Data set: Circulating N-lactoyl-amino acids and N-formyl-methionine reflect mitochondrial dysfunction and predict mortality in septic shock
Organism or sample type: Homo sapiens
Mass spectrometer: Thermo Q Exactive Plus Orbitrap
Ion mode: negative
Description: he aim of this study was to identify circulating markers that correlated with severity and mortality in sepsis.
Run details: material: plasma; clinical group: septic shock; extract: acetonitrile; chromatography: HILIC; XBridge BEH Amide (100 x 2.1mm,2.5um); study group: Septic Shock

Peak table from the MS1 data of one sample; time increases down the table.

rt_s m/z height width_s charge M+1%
270 328.984 9.9e4 17 - -
270 286.974 8.2e4 8 - -
270 305.023 7.7e4 17 - -
270 262.955 6.2e4 19 - -
270 282.156 5.1e4 5 - -
270 345.016 5.0e4 17 - -
270 280.978 4.0e4 16 - -
270 368.977 3.9e4 15 - -
270 410.988 3.3e4 13 - -
271 133.051 6.7e5 5 - -
271 260.023 6.1e5 10 - -
271 283.078 5.6e5 7 1 9
271 137.036 4.4e5 6 - -
271 124.002 3.0e5 42 - -
271 282.005 2.1e5 10 - -
271 211.082 2.0e5 7 - -
271 102.056 1.9e5 6 - -
271 220.083 1.8e5 7 - -
271 249.079 1.5e5 6 - -
271 93.046 1.2e5 5 - -
271 228.070 1.1e5 5 - -
271 233.057 9.9e4 6 - -
271 126.056 9.0e4 6 - -
271 304.044 8.6e4 7 - -
271 166.049 6.8e4 6 - -
271 252.089 6.8e4 6 - -
271 280.104 6.1e4 8 - -
271 194.067 5.2e4 6 - -
271 215.129 4.9e4 10 - -
271 255.035 4.5e4 5 - -
271 196.073 4.4e4 11 - -
271 179.002 3.8e4 11 - -
271 364.009 3.8e4 7 - -
271 198.976 3.4e4 17 - -
271 309.100 3.4e4 7 - -
271 262.019 2.7e4 6 - -
272 74.025 6.4e5 7 - -
272 369.134 4.5e5 6 1 18
272 222.135 3.8e5 20 - -
272 300.112 2.5e5 5 - -
